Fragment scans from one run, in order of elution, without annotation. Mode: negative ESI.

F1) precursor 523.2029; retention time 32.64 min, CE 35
506.2089 19 / 480.1408 8 / 478.1155 100 / 465.3184 3 / 462.3122 2 /
433.8289 2 / 404.8452 5 / 403.3843 3 / 362.1276 4 / 344.2665 5

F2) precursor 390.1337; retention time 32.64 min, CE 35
372.0935 5 / 359.2355 3 / 345.9344 3 / 306.0832 100 / 288.1945 6 /
272.1491 5 / 228.2330 5 / 227.0565 3

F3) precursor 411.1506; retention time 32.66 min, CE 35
393.1842 17 / 387.4336 2 / 381.0217 4 / 375.2816 4 / 365.1820 100 /
293.0414 2 / 279.1703 34 / 278.1621 15 / 277.0165 3 / 249.0924 3 /
235.1530 4 / 233.2222 3 / 165.9897 2 / 161.0059 16 / 156.9264 6 /
148.9632 4 / 130.1160 3 / 129.0363 2

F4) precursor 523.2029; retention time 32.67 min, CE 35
506.0494 21 / 497.2681 2 / 494.3283 4 / 492.3738 3 / 480.1175 3 /
478.1280 100 / 471.9151 5 / 470.0077 2 / 464.0920 4 / 460.9959 2 /
432.0165 3 / 418.3659 2 / 404.2881 2 / 362.4029 2 / 355.3376 3 /
174.8568 3

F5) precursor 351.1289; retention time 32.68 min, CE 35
333.2548 10 / 291.2536 3 / 231.1187 22 / 213.0515 5 / 194.8956 2 /
189.0134 100 / 185.1625 3 / 171.1465 3 / 143.0793 3 / 127.0438 5

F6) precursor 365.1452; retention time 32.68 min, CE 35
322.1190 5 / 320.0294 3 / 294.2204 7 / 293.1381 7 / 234.1765 100 /
233.0424 51 / 216.1281 2 / 191.0981 5 / 185.9933 2 / 161.9920 15 /
161.0917 16 / 149.1950 2 / 126.1071 5 / 113.0035 3

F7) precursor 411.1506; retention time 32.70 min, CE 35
393.3028 3 / 375.3620 3 / 365.2320 100 / 279.1989 10 / 278.3222 5 /
161.0414 4

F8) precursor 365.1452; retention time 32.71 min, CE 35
319.9227 2 / 294.1047 6 / 293.1761 4 / 234.1499 100 / 233.1161 70 /
192.1189 2 / 191.1339 4 / 161.9814 14 / 161.0391 26 / 159.0423 2 /
124.9746 5 / 113.0387 2

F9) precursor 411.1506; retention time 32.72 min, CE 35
394.3481 45 / 393.1006 17 / 381.1242 25 / 374.8821 9 / 369.0607 100 /
368.2117 44 / 366.1558 86 / 365.3349 19 / 364.0661 12 / 352.1655 10 /
328.1348 42 / 320.1686 13 / 293.1601 18 / 280.2150 22 / 279.2243 66 /
275.1423 14 / 273.0125 22 / 265.9736 16 / 250.2536 45 / 243.9343 8 /
148.8818 11 / 131.9842 11

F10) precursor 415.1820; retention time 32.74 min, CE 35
400.4117 4 / 396.9828 35 / 396.2409 4 / 394.8986 6 / 384.8564 8 /
379.4030 6 / 371.9962 5 / 371.2346 94 / 369.2280 19 / 355.1237 24 /
343.4141 4 / 325.0344 15 / 297.3102 9 / 295.2484 19 / 271.2056 4 /
253.1670 100 / 235.1480 10 / 221.2823 9 / 217.1545 3 / 200.0568 5 /
193.1254 12 / 128.1418 4

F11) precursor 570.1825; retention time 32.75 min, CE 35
552.2490 14 / 551.4236 29 / 526.3043 5 / 525.2502 6 / 523.8692 24 /
510.1590 6 / 489.0867 5 / 484.3309 5 / 483.3606 4 / 481.9564 6 /
479.2214 8 / 472.2415 18 / 449.1320 5 / 440.1696 6 / 414.2256 12 /
410.2120 5 / 408.3134 9 / 407.2107 17 / 377.9248 5 / 244.1627 6 /
204.0444 100 / 160.0736 8

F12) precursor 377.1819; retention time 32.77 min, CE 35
359.2370 12 / 345.2792 4 / 335.1067 4 / 333.0440 5 / 331.2321 2 /
269.2565 2 / 248.3037 5 / 215.1720 100 / 197.0770 10 / 154.9931 2 /
153.1178 17 / 140.9704 22 / 136.9854 3 / 122.9548 14

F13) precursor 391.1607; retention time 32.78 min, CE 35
375.2162 8 / 349.3491 7 / 347.1661 100 / 309.0975 4 / 308.1479 2 /
264.1357 11 / 178.9826 5

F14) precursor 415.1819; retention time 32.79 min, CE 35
397.0016 8 / 395.1539 8 / 385.1972 13 / 373.3105 11 / 371.0948 20 /
369.7391 11 / 369.1268 28 / 353.2544 6 / 335.1548 5 / 325.0934 13 /
318.9598 8 / 317.2588 4 / 297.1915 8 / 288.1310 4 / 286.3175 4 /
253.1691 100 / 249.1722 5 / 235.2401 16 / 211.0051 5 / 165.1865 4 /
156.1847 6 / 143.1664 5

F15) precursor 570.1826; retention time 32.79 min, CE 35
552.2689 10 / 551.1182 21 / 538.3400 3 / 534.3978 3 / 526.0447 17 /
523.8823 5 / 507.4850 6 / 483.9130 11 / 472.1447 7 / 449.0978 5 /
421.8537 4 / 408.2565 6 / 407.0618 26 / 393.4659 4 / 389.1908 7 /
387.8617 6 / 342.1627 3 / 341.2864 4 / 297.2386 4 / 292.0751 3 /
204.0471 100 / 159.9525 6

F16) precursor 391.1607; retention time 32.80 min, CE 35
374.1305 15 / 348.2010 3 / 346.0410 100 / 332.2812 6 / 312.2692 4 /
308.1841 81 / 307.1118 8 / 306.2205 6 / 305.2278 4 / 289.9804 3 /
272.1098 12 / 260.1503 8 / 258.9070 3 / 254.1627 2 / 244.9249 2 /
212.2298 3 / 179.0458 4 / 161.9742 4 / 160.9792 3

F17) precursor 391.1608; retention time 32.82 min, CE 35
375.2570 5 / 363.0555 3 / 349.2032 4 / 347.0816 100 / 345.2719 2 /
264.1537 5 / 213.0806 2 / 178.9682 16 / 160.9716 2

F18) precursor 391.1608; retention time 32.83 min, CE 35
374.2400 11 / 363.2003 2 / 348.1136 18 / 346.2482 80 / 340.1150 2 /
332.1367 5 / 320.2182 3 / 308.1773 100 / 306.0232 4 / 305.1811 2 /
274.1237 4 / 272.1243 6 / 260.0799 5 / 254.1021 5 / 238.7566 2 /
215.9755 3 / 211.9141 4 / 178.8670 2 / 162.0107 3 / 161.1049 16

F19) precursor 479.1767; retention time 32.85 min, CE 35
461.2310 3 / 420.2396 12 / 419.2687 100 / 337.1498 5 / 235.0673 4 /
193.0956 12

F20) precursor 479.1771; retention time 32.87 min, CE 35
461.2698 5 / 420.2294 27 / 419.2117 100 / 363.2201 3 / 337.1958 10 /
235.0485 6 / 193.0157 18 / 175.0236 2

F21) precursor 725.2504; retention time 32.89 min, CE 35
681.3777 3 / 627.2056 2 / 365.1450 23 / 359.0284 100

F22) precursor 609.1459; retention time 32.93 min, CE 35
591.3137 8 / 565.3176 4 / 489.2360 4 / 483.1905 7 / 369.1247 5 /
357.2091 14 / 351.0858 5 / 339.1559 15 / 327.1359 43 / 309.0138 9 /
299.0526 83 / 297.1216 8 / 285.1473 87 / 284.0593 100 / 283.2676 13 /
271.1433 8 / 267.0511 4 / 255.9954 5 / 255.0757 6 / 241.1875 6 /
240.1046 6 / 217.1039 4

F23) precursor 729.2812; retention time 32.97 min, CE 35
711.4764 6 / 710.2849 10 / 685.5058 12 / 684.5379 9 / 683.6829 5 /
669.2946 12 / 666.2597 7 / 649.6320 2 / 622.3121 2 / 607.4980 4 /
605.0882 3 / 578.2800 4 / 523.5633 5 / 504.7738 4 / 481.0478 3 /
477.7538 3 / 387.1488 3 / 378.9999 3 / 360.0896 4 / 359.1885 100 /
353.1508 2 / 204.0489 3

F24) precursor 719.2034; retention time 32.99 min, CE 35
701.1891 6 / 675.2025 20 / 657.0980 3 / 633.2195 4 / 603.2161 4 /
556.2325 2 / 545.5634 5 / 536.0090 3 / 359.1330 100

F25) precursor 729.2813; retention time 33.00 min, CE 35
711.4796 9 / 710.2181 11 / 692.1303 3 / 685.3387 19 / 684.3800 15 /
669.4354 7 / 666.9534 4 / 641.3496 5 / 609.1082 3 / 608.2579 3 /
607.4528 3 / 578.3141 3 / 574.0732 4 / 531.2303 14 / 527.3297 3 /
523.2431 7 / 489.2305 4 / 447.1843 2 / 360.0833 6 / 359.1683 100 /
339.0605 3 / 261.9207 3

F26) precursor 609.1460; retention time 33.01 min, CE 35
591.3533 7 / 565.3077 6 / 483.0594 8 / 357.1721 14 / 351.1482 7 /
339.1681 17 / 327.1309 42 / 311.1205 4 / 309.0705 12 / 299.0593 87 /
297.1497 9 / 285.0673 88 / 284.0743 100 / 283.1534 14 / 271.1570 7 /
256.1592 7 / 255.1364 5 / 243.1431 4 / 241.1156 7 / 240.0773 6 /
217.1320 5 / 201.0737 4

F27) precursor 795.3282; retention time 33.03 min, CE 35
777.2654 100 / 759.2968 21 / 751.0801 63 / 749.4491 46 / 674.2175 17 /
666.3576 69 / 639.1316 13 / 635.1900 28 / 617.5145 25 / 609.1215 20 /
597.1027 12 / 590.2207 31 / 543.4069 16 / 516.9507 23 / 475.3305 17 /
468.8164 15 / 453.2738 12 / 428.0964 14 / 360.1182 24 / 359.0009 25 /
353.8809 13 / 337.2096 20

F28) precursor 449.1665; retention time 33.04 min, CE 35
433.2812 12 / 405.2256 100 / 345.2521 19 / 335.3115 19 / 289.1733 10

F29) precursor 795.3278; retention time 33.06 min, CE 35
777.3847 100 / 762.9534 15 / 759.2078 18 / 751.1382 42 / 749.1979 23 /
705.3417 11 / 701.2106 17 / 670.9527 11 / 666.4218 53 / 628.8652 16 /
613.0952 11 / 600.9840 12 / 597.3010 14 / 552.2526 16 / 519.4700 13 /
517.2902 14 / 513.1675 10 / 509.3011 18 / 448.1098 28 / 435.2232 50 /
416.2065 10 / 359.2002 42

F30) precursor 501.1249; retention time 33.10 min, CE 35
483.1970 17 / 457.2485 4 / 455.1842 3 / 439.3505 7 / 337.0825 23 /
325.2591 13 / 174.9939 3 / 163.0838 100

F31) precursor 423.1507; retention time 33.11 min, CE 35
405.2428 100 / 404.2514 8 / 387.2778 12 / 380.1153 10 / 363.1109 85 /
362.2757 26 / 361.4135 10 / 335.1714 34 / 305.2077 9 / 291.3544 25 /
261.1460 10 / 247.0102 6 / 215.0446 10 / 193.1243 10 / 191.0994 10 /
178.9869 11 / 174.9312 34 / 173.0341 19 / 160.8457 6 / 157.1149 8 /
143.0371 7 / 131.0437 8

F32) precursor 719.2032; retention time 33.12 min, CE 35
704.9092 6 / 702.4288 9 / 701.1707 10 / 683.2975 3 / 676.3716 32 /
675.3770 13 / 674.6573 4 / 654.3954 4 / 615.4316 4 / 609.0821 2 /
567.3568 4 / 554.3963 3 / 550.8171 4 / 542.9550 3 / 523.7389 5 /
503.0065 4 / 484.3641 3 / 469.1535 13 / 440.5209 3 / 360.1430 61 /
359.1184 100 / 344.8559 3

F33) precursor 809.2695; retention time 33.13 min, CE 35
792.2835 22 / 776.5542 61 / 765.3947 56 / 760.0915 25 / 747.3297 54 /
741.0707 49 / 723.2462 31 / 709.4790 62 / 639.4000 24 / 558.3271 23 /
507.4305 36 / 503.0742 44 / 475.2765 17 / 463.0504 22 / 449.0970 100 /
447.0759 23 / 445.1385 27 / 403.1658 25 / 359.6630 17 / 358.9742 90 /
323.0305 70 / 255.3219 28

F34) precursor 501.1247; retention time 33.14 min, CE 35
483.2149 14 / 457.3724 3 / 439.1756 6 / 337.1748 17 / 325.1534 9 /
175.0662 4 / 163.0664 100

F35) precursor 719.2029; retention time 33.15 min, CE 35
701.2266 15 / 684.0450 6 / 682.3053 7 / 681.3023 11 / 676.1327 17 /
675.1517 11 / 668.4982 6 / 666.8552 5 / 633.4462 4 / 632.7374 5 /
599.1658 11 / 583.1761 8 / 558.2957 7 / 554.2264 5 / 544.2934 5 /
527.3429 5 / 450.1688 6 / 413.4609 8 / 368.3167 9 / 360.1054 70 /
359.2239 100 / 226.9563 8

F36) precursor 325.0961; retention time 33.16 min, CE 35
310.1069 5 / 307.1487 100 / 281.0277 15 / 280.2323 18 / 279.2348 7 /
238.0344 10 / 237.0036 6 / 233.1003 69 / 217.1880 2 / 163.1071 13 /
160.9460 67 / 158.9698 16 / 145.0601 30 / 142.9819 11 / 130.9792 4 /
129.0692 3 / 125.0557 4 / 118.9241 8 / 116.8835 4 / 113.0073 28 /
100.9157 32 / 97.0340 4

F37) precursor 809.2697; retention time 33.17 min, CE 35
773.3524 22 / 769.2151 22 / 766.4256 11 / 765.2689 100 / 763.1163 40 /
757.1838 18 / 741.3519 17 / 735.6812 20 / 719.1835 19 / 690.8446 14 /
675.4055 18 / 656.7390 9 / 653.0969 14 / 647.2923 40 / 645.4538 10 /
449.1461 83 / 402.9036 15 / 388.0680 10 / 359.3132 22 / 321.2987 28 /
310.8808 11 / 257.1310 15

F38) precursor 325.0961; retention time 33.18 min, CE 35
307.1934 94 / 281.0827 18 / 280.1483 29 / 279.1670 5 / 265.1555 3 /
238.9664 3 / 238.1297 7 / 237.1715 6 / 233.1244 93 / 187.0581 3 /
179.1975 3 / 163.0533 7 / 161.0592 100 / 158.9627 20 / 145.0505 38 /
142.9898 13 / 131.0794 5 / 129.0466 5 / 118.9734 16 / 112.9782 37 /
101.0266 42 / 98.9026 6

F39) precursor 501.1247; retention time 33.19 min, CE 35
484.1326 32 / 458.1828 11 / 440.1227 6 / 338.1583 18 / 337.2067 15 /
326.1382 7 / 325.1429 4 / 174.9682 4 / 164.0841 58 / 163.0067 100

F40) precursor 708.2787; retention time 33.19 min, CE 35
690.3340 5 / 689.3926 7 / 664.2586 4 / 662.1606 4 / 616.5102 3 /
546.1461 2 / 540.4102 2 / 503.1033 3 / 380.1514 2 / 360.2062 63 /
359.0453 100 / 198.1453 4 / 197.1075 3

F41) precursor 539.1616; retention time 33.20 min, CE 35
521.1970 42 / 507.2939 7 / 495.2850 18 / 493.1275 32 / 479.2447 9 /
476.7867 10 / 419.0810 8 / 385.1863 7 / 377.2048 49 / 374.8400 11 /
367.0925 7 / 363.2886 8 / 359.1321 100 / 349.2667 8 / 345.0527 10 /
341.2167 10 / 317.1331 11 / 301.0755 14 / 273.0033 18 / 215.2090 9 /
201.1750 24 / 197.0972 11

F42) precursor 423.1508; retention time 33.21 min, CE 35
406.2377 28 / 405.1567 100 / 387.2860 9 / 364.2759 14 / 363.1551 68 /
362.2351 5 / 361.2099 16 / 337.2029 5 / 335.1590 10 / 305.1001 7 /
291.1453 8 / 214.9868 6 / 193.1668 6 / 191.1210 7 / 176.1051 8 /
175.0249 52 / 173.1125 23 / 160.9670 6 / 157.0452 16 / 149.0574 4 /
130.9901 9 / 129.0162 5

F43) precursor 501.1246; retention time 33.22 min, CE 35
484.2564 21 / 483.0232 2 / 458.3327 3 / 440.2964 6 / 439.3510 4 /
338.1255 15 / 337.1642 18 / 326.1575 9 / 325.1392 3 / 175.0741 4 /
164.1154 56 / 163.0598 100

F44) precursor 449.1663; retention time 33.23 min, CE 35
431.0854 4 / 405.0932 11 / 403.1772 29 / 361.2081 100 / 327.1702 2 /
315.0162 2 / 287.1542 77 / 241.0615 4 / 199.0536 39 / 184.0207 3

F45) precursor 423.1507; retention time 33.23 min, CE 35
406.2271 15 / 405.1652 100 / 387.1588 7 / 364.1212 11 / 363.1086 63 /
361.1826 8 / 335.1620 9 / 305.2072 8 / 291.1630 9 / 246.9664 3 /
214.9718 7 / 193.0752 3 / 191.0330 8 / 178.8192 3 / 174.9340 39 /
173.0514 22 / 161.0438 4 / 157.0316 18 / 149.0104 3 / 143.0719 5 /
130.9645 6 / 128.9417 4

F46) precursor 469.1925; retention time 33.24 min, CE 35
451.3524 100 / 450.5136 14 / 433.5070 8 / 432.8298 7 / 423.2755 72 /
409.2383 58 / 407.3000 5 / 391.1702 6 / 389.2029 13 / 381.0641 5 /
351.3388 19 / 337.2487 53 / 297.1934 16 / 293.2618 97 / 269.0543 6 /
231.1482 7 / 217.2414 6 / 189.2150 7 / 175.1241 30 / 161.0330 22 /
157.0595 8 / 149.0608 4

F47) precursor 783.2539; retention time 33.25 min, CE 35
765.2449 20 / 747.2979 5 / 740.6169 3 / 739.4037 5 / 691.5502 4 /
661.5728 4 / 659.2142 6 / 653.4523 3 / 652.7704 5 / 637.2521 14 /
621.4492 5 / 620.5659 9 / 618.5368 4 / 607.3108 6 / 603.3765 7 /
523.1847 3 / 491.3224 7 / 440.2689 8 / 423.3264 45 / 361.1169 3 /
359.1442 100 / 255.1830 5

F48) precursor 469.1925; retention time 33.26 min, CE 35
451.3396 61 / 433.2718 13 / 423.3363 100 / 415.1214 3 / 409.1451 54 /
407.3915 12 / 405.3859 5 / 395.3040 5 / 394.1496 7 / 393.3788 5 /
389.3706 9 / 363.2238 6 / 351.0152 5 / 337.2082 36 / 334.0128 5 /
333.2992 4 / 297.0617 9 / 293.3209 63 / 175.0016 21 / 171.0031 5 /
160.9153 13 / 157.0634 12

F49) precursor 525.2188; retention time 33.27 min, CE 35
507.3198 72 / 506.2090 5 / 489.2643 7 / 481.4969 3 / 479.3062 100 /
478.6747 9 / 465.2659 26 / 445.3279 6 / 427.4414 2 / 424.3340 2 /
419.1949 2 / 407.3544 3 / 395.3065 2 / 373.2021 2 / 363.0607 9 /
349.0869 8 / 335.1440 4 / 235.0837 2 / 193.8756 3 / 174.9829 6 /
161.0063 3

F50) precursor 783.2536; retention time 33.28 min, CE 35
765.2313 29 / 739.2797 11 / 735.5162 4 / 733.3657 3 / 719.3747 3 /
696.9423 4 / 651.2272 3 / 648.8522 4 / 637.2561 10 / 621.1723 4 /
590.6023 3 / 541.3204 3 / 500.2568 5 / 491.1517 3 / 480.3168 3 /
477.0318 5 / 423.2968 28 / 413.3110 6 / 365.1740 4 / 359.1072 100 /
342.0104 9 / 283.9974 4

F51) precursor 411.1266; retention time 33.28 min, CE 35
394.0510 6 / 393.3107 28 / 367.0853 5 / 365.2893 5 / 363.1387 12 /
362.2987 16 / 350.0839 7 / 349.1521 8 / 348.0524 4 / 343.1667 5 /
337.1900 4 / 330.9825 6 / 279.0844 100 / 258.0831 12 / 256.9564 5 /
248.1792 4 / 233.1188 13 / 179.1101 5 / 160.2107 20 / 148.9696 5 /
143.9074 21 / 131.0551 4

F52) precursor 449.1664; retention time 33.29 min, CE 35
431.2464 4 / 405.1947 7 / 403.1416 51 / 401.1313 3 / 385.1901 2 /
361.2135 100 / 327.2170 2 / 317.2166 3 / 287.0796 62 / 269.1418 3 /
251.0042 2 / 241.1521 7 / 199.1039 40 / 183.9713 7

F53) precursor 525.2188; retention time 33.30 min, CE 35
507.2654 66 / 489.2744 6 / 484.8834 2 / 481.2311 4 / 479.2405 100 /
477.2794 5 / 465.2188 22 / 445.2294 8 / 433.3044 2 / 413.1802 3 /
406.9871 3 / 363.1429 8 / 361.2104 6 / 359.0087 2 / 349.3065 7 /
215.0655 3 / 175.0478 3 / 172.8677 5 / 157.0086 5

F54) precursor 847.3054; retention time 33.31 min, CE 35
829.3642 19 / 803.5991 11 / 772.6110 14 / 760.4364 5 / 727.3078 6 /
685.4019 5 / 643.2090 6 / 597.0519 4 / 564.5873 4 / 556.0986 3 /
521.0348 3 / 477.2427 3 / 435.2097 3 / 423.3261 100

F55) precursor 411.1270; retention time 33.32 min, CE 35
396.0451 5 / 393.3631 15 / 392.2046 3 / 375.3517 19 / 366.8362 3 /
365.1242 11 / 361.8707 6 / 351.4155 11 / 330.0052 3 / 321.3668 14 /
291.2718 7 / 279.2242 100 / 258.2748 14 / 251.3019 9 / 249.0306 8 /
247.1263 16 / 230.1183 3 / 160.9676 19 / 143.9747 11 / 131.0309 15 /
125.0045 3 / 118.0868 12

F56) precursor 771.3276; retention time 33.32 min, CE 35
753.0888 52 / 736.5797 7 / 735.3127 25 / 727.1848 46 / 711.2764 38 /
710.5443 16 / 708.1382 22 / 684.4597 10 / 681.1313 24 / 661.3654 16 /
651.3292 12 / 646.0943 22 / 608.3668 8 / 565.1506 14 / 546.4957 13 /
445.1089 25 / 423.3259 100 / 417.9915 12 / 411.2203 45 / 377.4226 10 /
359.2536 67 / 346.8495 10

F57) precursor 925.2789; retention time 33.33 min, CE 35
920.4655 61 / 907.3113 30 / 881.1820 26 / 871.7221 41 / 862.5214 16 /
834.9344 100 / 799.3396 32 / 785.3777 16 / 745.2045 26 / 689.3428 18 /
685.3152 23 / 677.1326 89 / 665.3553 9 / 565.4033 25 / 553.7000 12 /
544.9033 16 / 519.1817 33 / 501.2242 10 / 479.2169 92 / 475.3451 24 /
422.9967 35 / 306.1661 14

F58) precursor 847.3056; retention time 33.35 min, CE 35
817.2169 3 / 803.1607 7 / 715.2691 6 / 698.4449 5 / 423.2872 100

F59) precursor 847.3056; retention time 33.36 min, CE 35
830.2690 34 / 807.1455 5 / 804.1458 4 / 786.3624 2 / 727.6441 9 /
712.3716 3 / 710.3857 5 / 672.4533 15 / 522.2477 15 / 516.3016 42 /
500.9841 2 / 487.1035 4 / 432.2883 18 / 424.2866 91 / 423.1472 100 /
327.9918 3 / 287.7523 4

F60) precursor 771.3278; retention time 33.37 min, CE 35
753.8094 8 / 753.1592 53 / 727.2435 14 / 711.2007 35 / 680.9917 10 /
651.3238 9 / 609.3268 15 / 608.7098 10 / 607.3057 9 / 602.0681 18 /
600.7668 6 / 591.2590 8 / 575.9551 6 / 539.1434 11 / 516.3056 8 /
513.0967 7 / 445.1850 37 / 424.3044 7 / 423.2133 100 / 411.2455 25 /
359.2714 14 / 339.1489 8

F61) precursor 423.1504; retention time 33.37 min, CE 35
407.1705 37 / 406.1240 100 / 389.3896 9 / 388.2427 18 / 379.0260 6 /
365.2133 15 / 364.1508 56 / 363.1768 14 / 362.2124 8 / 337.2902 5 /
306.1920 8 / 305.2429 5 / 191.0985 7 / 177.0592 6 / 176.0101 13 /
175.0552 36 / 174.0048 15 / 173.0837 23 / 160.9306 6 / 156.9685 11 /
143.0418 6 / 131.0816 6

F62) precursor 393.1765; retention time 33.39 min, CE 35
378.2446 4 / 376.3836 12 / 375.1382 32 / 374.1245 3 / 357.2074 5 /
349.2611 8 / 348.1790 18 / 347.2257 100 / 345.2234 12 / 341.0773 2 /
331.3465 31 / 316.8877 6 / 313.1457 5 / 300.1578 8 / 277.1533 6 /
272.9890 3 / 263.2660 3 / 259.3233 4 / 254.1323 3 / 231.0826 16 /
179.1649 4 / 142.9182 5

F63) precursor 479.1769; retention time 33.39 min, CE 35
461.1370 25 / 443.2610 4 / 433.3143 4 / 419.2289 14 / 363.1821 56 /
355.1524 7 / 347.2283 15 / 337.1527 46 / 317.1810 3 / 293.0308 2 /
235.0988 42 / 233.2488 4 / 216.9635 3 / 193.0509 100 / 191.0347 7 /
174.9474 13 / 173.0490 5 / 160.9763 6 / 156.9253 6 / 149.0481 5 /
142.9543 3

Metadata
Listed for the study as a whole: Petroselinum crispum, blank sample
Mass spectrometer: LTQ-FT (Thermo Fisher Scientific)
Sample: treatment: greenhouse grown; cultivar: Paramount; organism: Petroselinum crispum; tissue: shoot
Study: LC-MS analysis of parsley
